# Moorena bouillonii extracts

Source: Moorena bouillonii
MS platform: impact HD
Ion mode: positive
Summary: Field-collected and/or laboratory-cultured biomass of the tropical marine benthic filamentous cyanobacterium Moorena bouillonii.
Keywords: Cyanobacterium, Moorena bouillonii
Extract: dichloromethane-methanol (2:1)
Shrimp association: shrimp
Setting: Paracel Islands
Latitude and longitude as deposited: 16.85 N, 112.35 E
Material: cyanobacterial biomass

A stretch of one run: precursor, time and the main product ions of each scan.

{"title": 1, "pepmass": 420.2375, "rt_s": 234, "mz": [348.282,384.259,385.262,386.258,387.260,420.236], "abundance": [12,100,20,30,6,8]}

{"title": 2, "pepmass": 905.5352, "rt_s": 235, "mz": [102.062,120.076,384.259,385.263,386.257,398.275,416.287,417.289,418.285,420.237,421.240,422.235,423.238,424.233,434.253,435.257,436.251,452.264,453.267,454.262,455.265,456.261], "abundance": [5,21,34,8,10,11,37,9,11,76,19,45,11,7,33,9,19,100,24,58,14,8]}

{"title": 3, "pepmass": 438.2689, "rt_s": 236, "mz": [100.083,198.041,310.167,362.298,363.298,398.275,399.280,400.273,401.276,402.291,403.294,404.297,436.250,438.268], "abundance": [5,7,4,18,9,67,51,95,18,73,17,7,26,100]}

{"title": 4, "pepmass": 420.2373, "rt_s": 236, "mz": [348.281,384.259,385.263,386.257,387.260,420.238], "abundance": [12,100,23,29,5,10]}

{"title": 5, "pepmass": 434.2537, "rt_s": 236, "mz": [311.283,312.287,313.293,362.299,363.299,398.276,399.278,400.272,401.278,402.288,434.252], "abundance": [11,20,5,12,5,100,29,27,5,11,11]}

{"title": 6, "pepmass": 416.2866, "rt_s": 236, "mz": [102.063,120.076,348.282,384.260,385.263,386.256,398.277,399.281,416.283], "abundance": [7,10,16,100,13,12,11,6,8]}

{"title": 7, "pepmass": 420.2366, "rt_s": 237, "mz": [105.041,114.100,348.281,384.258,385.260,386.257,387.263,420.237], "abundance": [7,26,20,100,22,28,5,6]}

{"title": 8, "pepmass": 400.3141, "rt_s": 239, "mz": [95.058,97.035,105.041,106.045,107.057,109.071,115.932,122.070,123.084,137.073,141.105,171.059,177.143,189.106,219.193,247.914,260.185,336.283,350.299,372.256,373.951,386.273], "abundance": [5,5,100,13,7,7,11,38,7,5,6,6,5,5,5,5,12,19,9,12,5,7]}

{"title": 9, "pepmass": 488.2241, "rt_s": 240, "mz": [88.044,102.062,120.075,382.243,383.246,384.242,396.259,418.222,419.224,420.219,421.221,422.217,432.237,433.242,434.235,450.248,452.245,454.199,456.195,468.216,486.226,488.225], "abundance": [6,7,30,34,9,10,11,100,24,58,14,8,33,10,20,12,9,17,16,7,8,7]}

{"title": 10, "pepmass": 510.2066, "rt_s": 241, "mz": [400.276,436.253,437.257,438.251,439.253,472.231,473.234,474.228,475.231], "abundance": [5,100,25,32,7,42,11,23,7]}

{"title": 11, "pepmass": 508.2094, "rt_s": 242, "mz": [400.275,436.253,437.257,438.251,439.255,472.231,473.234,474.229], "abundance": [5,100,23,26,4,39,10,24]}

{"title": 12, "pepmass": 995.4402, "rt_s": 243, "mz": [436.253,437.258,438.251,472.231,473.235,474.229,475.232,476.227,508.208,509.211,510.206,511.210,512.203], "abundance": [26,6,6,100,25,55,13,7,28,8,25,6,6]}

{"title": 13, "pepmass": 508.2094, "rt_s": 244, "mz": [400.275,436.254,437.257,438.252,472.231,473.234,474.228], "abundance": [6,100,24,26,42,10,21]}

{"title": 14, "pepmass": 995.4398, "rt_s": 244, "mz": [436.253,437.257,438.252,472.231,473.235,474.229,475.233,476.226,508.208,509.213,510.206,511.211,512.204], "abundance": [26,7,7,100,24,56,12,7,25,7,22,5,5]}

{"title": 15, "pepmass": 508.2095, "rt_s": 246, "mz": [400.275,436.253,437.257,438.251,472.232,473.235,474.229], "abundance": [6,100,23,27,40,11,22]}

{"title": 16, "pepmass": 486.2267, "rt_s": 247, "mz": [88.045,102.062,120.075,382.243,383.247,384.241,396.260,418.221,419.224,420.219,421.223,422.217,432.237,433.240,434.236,450.248,452.246,454.198,456.196,468.215,470.212,486.226], "abundance": [6,7,29,39,9,10,12,100,25,59,10,5,34,9,19,12,7,16,16,7,6,6]}

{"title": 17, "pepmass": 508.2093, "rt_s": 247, "mz": [400.276,436.253,437.257,438.251,439.254,472.231,473.234,474.228], "abundance": [5,100,23,26,4,40,10,22]}

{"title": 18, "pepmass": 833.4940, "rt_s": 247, "mz": [75.011,85.034,99.015,101.032,111.016,115.047,137.108,141.067,143.046,144.050,165.107,175.076,207.119,225.132,243.144,244.147,467.297,472.230,474.233,485.308], "abundance": [9,8,19,7,44,27,14,5,100,10,5,26,17,21,34,4,5,10,6,10]}

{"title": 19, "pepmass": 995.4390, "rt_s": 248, "mz": [436.253,437.258,438.252,472.232,473.235,474.230,475.232,476.229,508.209,509.213,510.207,511.209,512.203], "abundance": [24,6,8,100,24,54,12,7,27,7,24,5,7]}

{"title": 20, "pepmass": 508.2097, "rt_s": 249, "mz": [400.275,436.254,437.256,438.251,472.231,473.234,474.228], "abundance": [5,100,23,27,39,10,22]}

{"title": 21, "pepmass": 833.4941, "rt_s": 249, "mz": [75.011,85.034,99.014,101.030,111.016,115.048,137.108,141.067,143.046,144.051,165.106,169.065,175.076,207.120,225.132,243.144,467.295,485.306], "abundance": [7,7,21,8,39,26,14,6,100,8,5,4,27,17,24,29,5,8]}

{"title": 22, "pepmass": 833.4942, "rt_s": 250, "mz": [75.011,85.034,99.015,101.031,111.016,115.048,137.108,141.067,143.046,144.049,165.106,169.065,175.076,207.120,225.132,243.144,244.147,467.299,485.304], "abundance": [7,6,18,8,35,24,11,6,100,11,7,4,25,17,22,31,4,4,7]}

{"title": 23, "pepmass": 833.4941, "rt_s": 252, "mz": [75.011,85.034,99.015,101.031,111.016,115.048,137.108,143.046,144.050,165.105,175.075,207.119,225.132,243.144,467.293,485.308], "abundance": [9,6,17,8,36,24,10,100,11,6,27,17,24,30,5,5]}

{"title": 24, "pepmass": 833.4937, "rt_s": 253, "mz": [75.011,85.034,99.014,101.031,111.016,115.048,137.108,143.046,144.050,175.076,207.120,225.132,243.144,244.147,467.297,485.305], "abundance": [7,5,18,7,32,24,11,100,8,21,15,18,29,4,4,7]}

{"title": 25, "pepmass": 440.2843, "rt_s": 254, "mz": [404.306,405.309,440.284], "abundance": [100,23,11]}

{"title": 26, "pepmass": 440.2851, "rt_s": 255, "mz": [404.306,405.310,440.284], "abundance": [100,25,81]}

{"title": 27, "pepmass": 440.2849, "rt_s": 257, "mz": [404.307,405.311,440.284], "abundance": [87,23,100]}

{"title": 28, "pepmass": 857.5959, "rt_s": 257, "mz": [404.307,405.311,440.285,441.289,442.283,443.286], "abundance": [21,5,100,27,30,6]}

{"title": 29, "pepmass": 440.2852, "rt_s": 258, "mz": [404.307,405.310,440.284], "abundance": [100,25,89]}

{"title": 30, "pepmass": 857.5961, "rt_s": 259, "mz": [404.307,405.311,440.285,441.289,442.283,443.286], "abundance": [40,10,100,26,30,6]}

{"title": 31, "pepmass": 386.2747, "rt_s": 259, "mz": [130.062,350.297,351.299,386.274], "abundance": [4,60,12,100]}

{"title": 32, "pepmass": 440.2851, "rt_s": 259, "mz": [404.307,405.310,440.285], "abundance": [100,27,49]}

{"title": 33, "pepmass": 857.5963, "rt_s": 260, "mz": [404.307,405.310,440.285,441.288,442.283,443.286], "abundance": [100,25,97,24,27,6]}

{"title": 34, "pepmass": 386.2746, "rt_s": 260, "mz": [350.296,351.301,386.274], "abundance": [100,21,54]}

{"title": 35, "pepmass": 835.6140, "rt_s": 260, "mz": [120.075,350.296,351.299,364.314,382.324,383.326,386.275,387.278,388.273,389.277,400.290,401.294,402.289,404.306,418.302,419.306,420.299,421.301], "abundance": [18,17,5,6,23,5,81,20,25,4,29,7,9,6,100,24,30,5]}

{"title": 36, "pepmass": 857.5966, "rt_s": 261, "mz": [404.307,405.311,440.285,441.288,442.283], "abundance": [100,25,36,9,10]}

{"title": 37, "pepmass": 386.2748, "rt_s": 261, "mz": [350.296,351.299,386.274], "abundance": [100,20,35]}

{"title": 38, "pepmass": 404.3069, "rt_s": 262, "mz": [105.042,364.312,365.316,366.320,386.300,387.306,401.295,402.290,404.307], "abundance": [8,47,21,6,3,2,4,16,100]}

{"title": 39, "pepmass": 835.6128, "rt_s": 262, "mz": [120.075,350.296,351.299,364.312,382.324,383.327,386.275,387.277,388.272,389.274,400.291,401.294,402.289,404.306,418.302,419.305,420.300,421.303], "abundance": [15,24,6,7,22,6,78,19,20,5,28,7,8,5,100,26,28,7]}

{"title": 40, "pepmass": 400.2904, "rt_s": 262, "mz": [364.313,365.317,400.290], "abundance": [100,21,48]}

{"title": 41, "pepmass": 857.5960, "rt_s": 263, "mz": [404.307,405.310,440.285,441.289,442.283], "abundance": [100,26,63,16,19]}

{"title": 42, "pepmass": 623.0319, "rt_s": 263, "mz": [289.931,331.944,351.951,353.946,393.963,395.958,413.970,415.967,455.982,457.978,475.989,477.985,478.986,540.004,541.006,558.015,623.031], "abundance": [5,11,8,5,20,4,12,11,18,5,19,36,4,90,10,28,100]}

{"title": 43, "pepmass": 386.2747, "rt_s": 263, "mz": [350.297,351.300,386.274], "abundance": [100,24,77]}

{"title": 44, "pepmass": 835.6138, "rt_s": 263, "mz": [102.063,120.075,350.296,364.313,382.324,383.326,386.275,387.278,388.273,389.274,400.290,401.293,402.287,404.305,418.302,419.305,420.300,421.305,440.285], "abundance": [5,15,14,4,19,4,86,19,22,5,29,8,11,5,100,28,30,5,4]}

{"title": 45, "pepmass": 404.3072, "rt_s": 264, "mz": [105.042,106.045,122.072,183.065,294.229,295.234,358.231,364.312,365.315,366.322,401.296,402.287,404.305], "abundance": [31,4,7,4,4,5,4,46,16,7,9,56,100]}

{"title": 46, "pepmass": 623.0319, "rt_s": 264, "mz": [269.923,287.935,289.931,290.916,291.927,331.945,333.938,351.951,353.947,373.956,393.964,395.959,413.970,415.966,455.982,457.980,475.990,477.985,540.004,541.007,558.015,623.032], "abundance": [4,4,7,5,4,12,4,8,4,4,23,4,15,14,18,6,20,36,92,11,32,100]}

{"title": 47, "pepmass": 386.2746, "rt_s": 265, "mz": [350.296,351.298,386.274], "abundance": [100,25,34]}

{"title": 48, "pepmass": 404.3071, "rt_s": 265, "mz": [105.041,122.071,280.212,294.234,361.197,364.314,365.316,366.318,401.293,402.286,402.328,404.306], "abundance": [18,10,4,5,3,43,19,5,5,10,4,100]}

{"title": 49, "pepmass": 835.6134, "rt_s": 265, "mz": [102.062,120.076,350.297,351.299,364.314,382.324,383.329,386.276,387.279,388.271,389.276,400.291,401.296,402.287,404.307,405.311,418.302,419.304,420.299,421.301,440.284], "abundance": [5,17,36,6,11,33,8,81,19,19,4,31,6,9,27,5,100,29,32,4,4]}

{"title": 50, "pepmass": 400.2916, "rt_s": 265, "mz": [105.041,364.311,365.316,400.288], "abundance": [7,100,25,21]}

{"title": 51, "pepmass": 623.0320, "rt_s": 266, "mz": [269.924,289.931,290.916,331.944,333.939,351.951,353.948,373.958,393.964,395.959,413.971,415.967,455.983,457.979,475.990,477.986,478.984,540.004,541.007,558.015,623.031], "abundance": [4,7,4,10,4,8,5,4,19,4,13,12,18,6,19,35,4,93,10,30,100]}

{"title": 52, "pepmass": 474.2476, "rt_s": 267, "mz": [364.313,402.293,438.270,439.272,440.266,441.270,474.247], "abundance": [5,7,100,28,35,5,17]}

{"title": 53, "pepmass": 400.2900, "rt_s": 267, "mz": [105.041,122.070,364.313,365.317], "abundance": [6,6,100,26]}

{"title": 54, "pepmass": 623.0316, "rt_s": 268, "mz": [289.931,290.915,331.944,351.951,393.964,395.960,413.970,415.967,455.982,457.978,475.990,477.985,478.982,540.004,541.007,558.015,623.032], "abundance": [5,4,9,7,19,4,11,11,16,5,18,31,4,82,9,24,100]}

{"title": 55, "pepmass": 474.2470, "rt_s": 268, "mz": [402.291,438.269,439.272,440.267,474.247], "abundance": [5,100,25,30,20]}

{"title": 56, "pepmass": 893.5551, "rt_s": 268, "mz": [404.307,405.310,438.268,440.284,441.286,442.282,474.246,475.251,476.245], "abundance": [100,25,9,22,4,7,18,4,13]}

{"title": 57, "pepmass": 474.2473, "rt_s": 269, "mz": [402.291,438.269,439.273,440.267,441.270,474.247], "abundance": [6,100,26,30,4,20]}

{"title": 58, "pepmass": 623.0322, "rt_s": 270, "mz": [289.932,329.949,331.944,351.950,373.956,393.964,395.959,413.971,415.967,455.983,457.978,475.989,477.986,540.004,541.007,558.016,623.032], "abundance": [5,4,10,7,4,18,4,10,10,16,5,18,32,87,9,26,100]}

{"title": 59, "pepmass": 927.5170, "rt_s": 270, "mz": [438.269,439.272,440.268,441.270,474.247,475.250,476.245,477.248,478.243], "abundance": [54,14,16,4,100,26,62,15,10]}

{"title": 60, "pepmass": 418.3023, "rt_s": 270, "mz": [102.063,114.100,120.075,142.064,209.066,350.296,351.301,364.311,365.315,382.329,384.258,385.261,386.271,387.274,388.270,400.293,402.284,418.300], "abundance": [5,4,22,5,6,100,21,28,13,6,53,12,31,10,16,10,5,6]}

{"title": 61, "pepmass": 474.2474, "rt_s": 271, "mz": [402.292,438.269,439.273,440.267,441.271,474.247], "abundance": [6,100,26,34,4,19]}

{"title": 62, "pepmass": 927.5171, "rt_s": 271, "mz": [438.269,439.273,440.268,441.271,474.247,475.250,476.244,477.248,478.241], "abundance": [52,15,16,4,100,26,63,14,9]}

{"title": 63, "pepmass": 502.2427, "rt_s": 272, "mz": [130.061,362.295,398.275,399.279,400.273,401.271,430.287,434.252,436.251,466.267,468.264], "abundance": [27,4,100,37,45,7,6,4,5,31,10]}
